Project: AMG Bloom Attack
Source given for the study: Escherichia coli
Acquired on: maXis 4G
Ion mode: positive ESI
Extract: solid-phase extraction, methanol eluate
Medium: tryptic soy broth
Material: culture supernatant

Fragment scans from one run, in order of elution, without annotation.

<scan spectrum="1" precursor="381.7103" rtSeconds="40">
<masses>84.0441 84.0802 91.0531 119.0478 129.0655 129.1015 136.0750 137.0791 147.0423 181.0962 215.1391 239.1483 240.1350 292.1283</masses>
<heights>6.6 7.7 8.9 8.4 5.4 26.3 100.0 8.7 10.3 14.9 23.0 10.2 8.8 6.4</heights>
</scan>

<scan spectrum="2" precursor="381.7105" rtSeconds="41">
<masses>91.0531 119.0486 129.1020 136.0751 137.0784 147.0446 181.0971 215.1390 239.1496 240.1351 292.1290 343.2342 373.1983 381.7110</masses>
<heights>7.6 6.8 22.6 100.0 8.6 8.6 18.8 24.0 11.8 10.4 7.6 6.2 5.3 8.4</heights>
</scan>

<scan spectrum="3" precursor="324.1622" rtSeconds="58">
<masses>86.0965 112.0846 130.0644 164.0928 183.1501 195.0867 200.1513 210.0893 213.0865 229.1508 269.1630 272.1348 292.1648 301.1577</masses>
<heights>21.8 17.1 20.4 30.0 24.8 19.0 34.6 100.0 16.3 19.9 25.4 82.1 60.1 28.7</heights>
</scan>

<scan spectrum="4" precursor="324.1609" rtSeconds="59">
<masses>84.9582 110.0697 112.0886 132.0816 155.0869 164.0922 183.1501 195.0836 210.0887 229.1569 269.1611 272.1342 292.1644 301.1590</masses>
<heights>13.2 23.8 12.9 15.0 13.6 39.6 22.9 19.0 92.4 17.3 20.1 100.0 49.5 24.6</heights>
</scan>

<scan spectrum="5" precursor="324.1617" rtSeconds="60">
<masses>112.0848 130.0638 164.0918 183.1227 183.1475 200.1532 201.0845 210.0886 213.0961 229.1529 269.1587 272.1357 292.1655 301.1585</masses>
<heights>13.0 16.1 42.3 15.5 23.4 33.7 33.7 100.0 13.4 22.7 50.5 55.4 53.6 28.9</heights>
</scan>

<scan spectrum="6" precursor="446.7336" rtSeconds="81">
<masses>84.0817 104.0424 120.0856 129.1041 147.1120 166.0499 167.0821 244.1659 263.1051 316.1316 414.7285 415.2333 438.2164 446.7335</masses>
<heights>26.8 21.7 21.0 24.1 18.2 16.5 26.1 61.5 47.8 27.1 22.3 19.2 61.2 100.0</heights>
</scan>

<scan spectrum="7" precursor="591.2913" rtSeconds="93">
<masses>84.0788 110.0708 131.1161 138.0669 178.1339 185.0933 203.0907 223.1596 235.0966 239.1481 251.1519 332.1468 361.2089 591.2950</masses>
<heights>7.6 26.2 9.4 7.5 15.3 12.8 7.0 40.8 9.1 6.5 16.0 34.7 6.8 100.0</heights>
</scan>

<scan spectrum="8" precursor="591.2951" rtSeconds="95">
<masses>110.0706 178.1352 185.0914 223.1561 235.0955 251.1517 331.1399 332.1435 333.1495 424.7203 474.2477 474.7563 517.7703 591.2944</masses>
<heights>17.3 11.8 5.0 19.7 6.4 14.8 14.4 45.8 7.2 8.7 5.0 6.1 11.2 100.0</heights>
</scan>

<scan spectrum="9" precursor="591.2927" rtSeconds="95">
<masses>110.0700 129.1026 178.1344 223.1554 224.1558 235.0951 240.1345 251.1552 331.1343 332.1448 361.2011 474.2501 474.7487 591.2968</masses>
<heights>13.9 12.3 12.5 27.5 6.8 8.9 6.8 15.1 17.8 42.2 10.9 11.2 9.1 100.0</heights>
</scan>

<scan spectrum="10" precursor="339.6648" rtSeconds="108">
<masses>84.0823 110.0706 131.0621 147.0793 161.0686 165.0761 193.0710 207.0833 211.1492 235.0830 244.1299 304.1021 315.0610 322.1212</masses>
<heights>22.1 25.0 20.9 34.4 23.8 20.5 53.3 26.2 20.9 97.6 50.4 33.6 33.6 100.0</heights>
</scan>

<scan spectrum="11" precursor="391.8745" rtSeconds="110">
<masses>84.0807 86.0979 129.1013 130.0691 166.0607 170.0609 197.1290 213.0928 217.1234 226.8809 258.1654 259.1709 371.2072 385.8764</masses>
<heights>100.0 19.6 55.9 27.2 18.9 17.0 42.7 18.1 22.6 17.7 27.9 17.7 23.8 19.3</heights>
</scan>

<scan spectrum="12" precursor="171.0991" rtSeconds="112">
<masses>84.0417 143.9978 147.9922 154.1191 162.0054 171.0987</masses>
<heights>4.9 10.7 6.6 8.6 9.5 100.0</heights>
</scan>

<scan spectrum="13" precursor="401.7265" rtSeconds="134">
<masses>84.0803 129.1021 130.0497 136.0752 147.0764 227.1023 233.1290 244.1293 245.1306 261.1229 281.1980 299.2077 338.8492 396.2612</masses>
<heights>28.8 12.7 11.8 27.9 25.5 15.0 5.0 100.0 10.4 8.1 6.5 19.8 5.2 9.5</heights>
</scan>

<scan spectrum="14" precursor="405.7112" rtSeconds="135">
<masses>84.0442 84.0807 91.0540 119.0487 120.0800 129.1018 130.0501 136.0752 137.0786 147.0441 147.0759 181.0979 227.1021 244.1286</masses>
<heights>6.6 9.8 13.1 10.1 5.7 14.3 6.0 100.0 7.2 11.3 10.3 11.8 5.5 32.1</heights>
</scan>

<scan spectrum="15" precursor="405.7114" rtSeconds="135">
<masses>84.0812 91.0539 119.0488 120.0796 129.1023 130.0501 136.0755 137.0778 147.0427 147.0768 181.0972 244.1301 245.1313 391.1958</masses>
<heights>9.6 13.4 9.1 10.1 20.7 7.4 100.0 8.5 11.4 11.2 13.8 44.4 7.9 7.9</heights>
</scan>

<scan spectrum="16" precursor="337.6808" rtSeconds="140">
<masses>84.0441 116.0707 130.0503 136.0752 143.1178 144.1210 147.0761 171.1126 227.1035 233.1291 244.1295 245.1315 261.1236 268.1655</masses>
<heights>8.4 4.0 15.9 12.5 74.6 5.6 21.2 16.6 10.5 17.0 100.0 9.4 13.6 5.3</heights>
</scan>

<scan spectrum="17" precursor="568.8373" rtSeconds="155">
<masses>84.0803 86.0962 115.0861 129.1020 133.0610 197.1298 198.1238 213.0871 226.1189 227.1212 230.1135 231.1151 339.2031 468.2458</masses>
<heights>3.8 6.5 4.9 10.4 3.6 3.3 7.8 8.7 22.6 3.0 100.0 9.9 10.0 6.0</heights>
</scan>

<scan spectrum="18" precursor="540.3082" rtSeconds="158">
<masses>86.0964 141.1022 155.1185 183.1134 183.1488 200.1388 201.1256 211.1433 215.1389 216.1421 228.1345 308.1964 316.1886 417.7413</masses>
<heights>18.0 8.8 12.0 7.1 13.5 56.2 7.1 8.4 100.0 9.7 14.5 9.4 8.3 9.1</heights>
</scan>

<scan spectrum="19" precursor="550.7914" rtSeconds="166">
<masses>120.0789 133.0602 136.0755 155.0805 183.1496 213.0848 217.1328 230.1133 231.1136 235.1432 245.1290 263.1381 337.2227 365.2183</masses>
<heights>6.7 7.3 35.3 23.0 11.2 11.7 18.2 100.0 11.6 19.8 11.6 11.1 15.8 21.8</heights>
</scan>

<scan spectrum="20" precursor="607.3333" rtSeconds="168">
<masses>86.0958 136.0757 155.0794 183.1488 185.1641 213.0878 213.1600 217.1327 230.1128 231.1160 245.1280 259.1555 287.1506 365.2120</masses>
<heights>10.3 20.1 12.7 13.6 12.5 11.1 12.9 15.9 100.0 17.2 9.8 11.3 12.4 10.8</heights>
</scan>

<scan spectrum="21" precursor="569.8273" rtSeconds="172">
<masses>86.0968 116.0721 120.0804 171.1479 185.1655 199.1425 217.1324 229.1539 230.1152 245.1163 342.1851 358.2005 474.7435 475.2451</masses>
<heights>52.5 40.0 63.7 30.6 33.6 35.2 43.5 70.8 50.3 71.4 30.1 38.7 100.0 60.0</heights>
</scan>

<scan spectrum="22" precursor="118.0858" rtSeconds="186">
<masses>116.9640 118.0685 118.0866</masses>
<heights>5.2 17.2 100.0</heights>
</scan>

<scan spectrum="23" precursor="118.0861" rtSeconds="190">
<masses>108.0205 118.0856</masses>
<heights>8.3 100.0</heights>
</scan>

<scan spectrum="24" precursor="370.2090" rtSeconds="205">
<masses>86.0943 138.9925 178.0608 183.1477 206.0577 211.1446 229.1550 241.0016 241.1553 273.0959 273.1341 274.1389 301.1308 325.0785</masses>
<heights>10.5 7.7 37.7 23.3 37.1 8.4 51.5 8.4 12.5 10.6 100.0 21.4 56.8 8.1</heights>
</scan>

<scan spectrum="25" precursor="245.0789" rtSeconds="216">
<masses>120.0738 133.9737 150.9812 151.9862 154.0675 163.0214 178.9825 181.0939 198.1090 204.0747 205.0145 228.1075 240.9862 245.0787</masses>
<heights>1.7 2.5 2.3 2.0 3.3 1.7 1.8 3.3 1.7 2.8 2.0 2.1 2.0 100.0</heights>
</scan>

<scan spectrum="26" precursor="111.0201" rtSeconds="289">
<masses>77.9980 83.0491 87.0053 88.0030 88.0232 96.0071 97.0100 98.0102 105.0110 106.0119 107.0117 109.0157 109.0350 111.0202</masses>
<heights>9.0 6.1 14.0 13.5 33.3 22.2 100.0 8.7 8.4 56.2 14.0 6.6 9.0 13.7</heights>
</scan>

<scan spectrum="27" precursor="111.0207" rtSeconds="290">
<masses>87.0044 88.0059 96.0078 97.0099 97.0278 98.0066 99.0141 100.0222 104.0513 105.0113 106.0133 107.0147 108.0106 109.0177</masses>
<heights>100.0 26.1 52.5 97.1 34.6 28.9 11.4 8.9 8.9 12.5 84.6 10.4 10.4 34.3</heights>
</scan>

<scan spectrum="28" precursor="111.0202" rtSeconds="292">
<masses>79.0000 87.0049 88.0029 89.0087 96.0071 96.9895 97.0104 98.0076 106.0149 107.0115 109.0159</masses>
<heights>15.2 20.1 30.8 17.7 31.2 6.9 100.0 33.9 88.6 24.9 10.7</heights>
</scan>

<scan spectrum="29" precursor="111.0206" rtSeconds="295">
<masses>78.9986 87.0027 88.0068 91.0053 96.0013 97.0108 97.9342 98.0060 99.9457 100.0153 106.0146 106.0349 107.0121 109.0131</masses>
<heights>8.1 39.7 25.8 4.3 6.1 100.0 6.8 14.2 6.3 5.8 50.4 6.3 12.9 19.2</heights>
</scan>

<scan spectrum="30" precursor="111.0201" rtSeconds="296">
<masses>77.9971 80.0492 87.0040 88.0036 94.0109 95.9391 96.0094 97.0109 97.9977 106.0127 107.0166 109.0069</masses>
<heights>7.7 4.5 7.7 39.9 13.2 5.5 20.3 100.0 11.6 76.5 8.4 5.5</heights>
</scan>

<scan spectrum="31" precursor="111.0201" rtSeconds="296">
<masses>78.9995 83.0397 83.0597 87.0026 88.0021 89.0033 96.0106 97.0099 97.0308 98.0076 104.9643 106.0132 107.0104 109.0547</masses>
<heights>9.2 8.2 4.1 8.7 26.8 9.2 24.0 100.0 6.9 12.5 6.4 50.2 21.4 4.6</heights>
</scan>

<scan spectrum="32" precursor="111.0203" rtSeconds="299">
<masses>79.0000 87.0048 88.0044 88.0256 96.0090 96.9494 97.0088 97.0310 98.0060 99.0149 99.0575 106.0136 107.0126 109.0136</masses>
<heights>5.3 19.7 27.8 9.4 31.0 8.4 100.0 13.3 23.6 5.3 5.4 53.1 6.4 5.1</heights>
</scan>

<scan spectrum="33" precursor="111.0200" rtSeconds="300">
<masses>83.9961 84.9451 87.0052 88.0042 88.0225 93.0009 96.0117 96.0431 97.0099 97.0283 98.0020 105.0106 106.0151 107.0139</masses>
<heights>11.2 13.2 74.1 74.1 12.2 11.2 12.7 15.2 100.0 34.5 24.9 15.2 89.4 28.9</heights>
</scan>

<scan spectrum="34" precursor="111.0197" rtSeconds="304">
<masses>87.0023 88.0025 88.0249 95.0587 96.0099 97.0089 99.9483 100.0123 105.0146 106.0144 107.0153 109.0213</masses>
<heights>5.6 18.5 6.3 4.1 20.6 100.0 4.1 4.3 5.4 64.4 9.5 8.4</heights>
</scan>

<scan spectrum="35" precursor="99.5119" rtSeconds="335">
<masses>77.0130 87.0024 96.0730 97.0078 97.0292 98.0101</masses>
<heights>60.4 48.3 41.4 100.0 86.2 51.7</heights>
</scan>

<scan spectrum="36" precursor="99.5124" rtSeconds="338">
<masses>80.9693 87.0010 88.0049 96.0073 97.0079 97.0758</masses>
<heights>14.9 12.4 31.7 11.4 100.0 9.9</heights>
</scan>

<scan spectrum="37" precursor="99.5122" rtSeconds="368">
<masses>83.0875 88.0023 88.0256 89.0019 97.0091 97.0279 98.0067</masses>
<heights>13.8 26.3 22.2 24.0 100.0 32.3 35.3</heights>
</scan>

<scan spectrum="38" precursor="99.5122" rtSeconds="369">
<masses>88.0039 97.0089 98.0078</masses>
<heights>19.4 100.0 19.8</heights>
</scan>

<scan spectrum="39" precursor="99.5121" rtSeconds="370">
<masses>88.0034 88.0225 97.0089 98.0111</masses>
<heights>15.4 11.0 100.0 8.4</heights>
</scan>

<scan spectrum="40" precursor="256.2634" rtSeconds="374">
<masses>82.9470 84.0669 86.0619 88.0757 97.0660 107.0449 133.9819 149.0432 172.1696 173.9776 192.9116 212.9616 235.8962 256.2664</masses>
<heights>11.1 7.3 8.2 14.2 8.9 9.2 8.9 7.0 10.1 7.9 7.0 9.5 13.0 100.0</heights>
</scan>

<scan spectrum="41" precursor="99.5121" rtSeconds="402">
<masses>74.9387 76.9325 88.0039 88.0541 88.9949 97.0109 97.0809 98.0064</masses>
<heights>5.9 10.0 52.3 13.2 11.8 100.0 5.9 15.0</heights>
</scan>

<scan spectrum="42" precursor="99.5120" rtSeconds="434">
<masses>80.9725 88.0060 89.0015 97.0092 97.0827</masses>
<heights>5.0 8.9 8.4 100.0 8.4</heights>
</scan>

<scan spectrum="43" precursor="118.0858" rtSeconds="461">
<masses>94.9427 95.9510 100.0814 118.0844</masses>
<heights>27.9 8.0 8.8 100.0</heights>
</scan>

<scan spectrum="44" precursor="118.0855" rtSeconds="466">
<masses>75.9319 94.9440 118.0844</masses>
<heights>8.6 7.9 100.0</heights>
</scan>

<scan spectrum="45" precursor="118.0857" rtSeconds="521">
<masses>97.0106 118.0859</masses>
<heights>9.8 100.0</heights>
</scan>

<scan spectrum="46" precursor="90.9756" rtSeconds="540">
<masses>75.9200 88.0062 89.0033</masses>
<heights>21.9 100.0 25.8</heights>
</scan>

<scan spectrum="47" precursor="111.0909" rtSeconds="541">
<masses>82.9391 88.0048 93.0440 97.0099 98.0057 106.0147 107.0128 111.0897</masses>
<heights>2.3 12.1 4.1 46.3 8.7 13.2 11.1 100.0</heights>
</scan>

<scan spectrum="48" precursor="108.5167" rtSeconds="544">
<masses>99.5039 106.1644 106.2671</masses>
<heights>100.0 51.8 70.3</heights>
</scan>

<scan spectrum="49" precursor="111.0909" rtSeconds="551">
<masses>88.0052 97.0088 98.0065 106.0126 107.0075 109.0109 111.0896</masses>
<heights>12.0 21.0 10.2 40.4 5.3 3.8 100.0</heights>
</scan>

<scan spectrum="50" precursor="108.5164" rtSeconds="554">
<masses>108.0530 108.0815</masses>
<heights>30.3 100.0</heights>
</scan>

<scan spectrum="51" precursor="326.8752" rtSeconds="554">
<masses>90.9756 112.0969 115.9408 124.0863 135.9671 158.9632 200.9934 203.0511 215.8854 263.8928 268.0919 280.9047 285.1763 297.1440</masses>
<heights>100.0 33.2 16.6 13.3 11.4 20.8 10.4 12.3 14.7 11.8 11.8 12.3 10.0 10.9</heights>
</scan>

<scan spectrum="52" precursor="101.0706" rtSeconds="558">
<masses>98.0053 101.0712</masses>
<heights>7.7 100.0</heights>
</scan>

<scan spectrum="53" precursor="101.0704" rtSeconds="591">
<masses>84.0324 101.0700</masses>
<heights>7.1 100.0</heights>
</scan>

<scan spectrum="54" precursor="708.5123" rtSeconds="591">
<masses>251.0476 327.0764 383.1397 439.2026 440.2071 495.2672 496.2714 551.3296 607.3925 608.3958 663.4532 664.4574 706.1455 706.4853</masses>
<heights>18.0 27.7 12.7 42.9 10.9 61.3 17.0 15.8 23.0 10.8 100.0 43.0 18.5 18.3</heights>
</scan>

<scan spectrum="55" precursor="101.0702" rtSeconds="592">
<masses>98.0050 101.0702</masses>
<heights>9.1 100.0</heights>
</scan>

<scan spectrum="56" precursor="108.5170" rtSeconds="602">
<masses>78.0009 82.9989 83.9997 87.0035 88.0036 92.0546 96.0092 97.0071 98.0129 99.9419 100.0222 104.0154 105.0147 106.0137</masses>
<heights>4.9 5.6 6.1 91.8 20.8 8.4 100.0 30.3 20.0 5.1 6.1 7.2 5.8 38.9</heights>
</scan>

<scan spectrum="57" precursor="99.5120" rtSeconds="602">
<masses>78.9983 87.0032 88.0041 88.9999 96.0101 97.0093 98.0083</masses>
<heights>3.0 3.8 24.6 5.9 6.6 100.0 18.1</heights>
</scan>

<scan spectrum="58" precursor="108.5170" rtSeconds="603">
<masses>77.9969 87.0043 88.0045 88.9503 94.0139 95.0125 96.0089 97.0090 98.0119 99.0150 99.9461 105.0152 106.0139</masses>
<heights>6.6 88.7 7.6 3.5 5.7 5.4 100.0 16.5 10.4 5.9 3.4 6.6 14.4</heights>
</scan>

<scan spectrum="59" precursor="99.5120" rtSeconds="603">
<masses>77.9986 87.0024 88.0041 88.0212 89.0005 93.0074 96.0093 97.0087</masses>
<heights>3.6 11.2 29.0 6.0 5.0 3.4 26.7 100.0</heights>
</scan>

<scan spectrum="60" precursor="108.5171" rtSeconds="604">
<masses>77.9976 86.0058 87.0034 90.9483 95.0114 96.0092 97.0087 98.0153 99.0132 105.0130 106.0126</masses>
<heights>4.4 9.1 100.0 3.2 9.3 77.0 7.9 4.7 5.6 8.9 7.8</heights>
</scan>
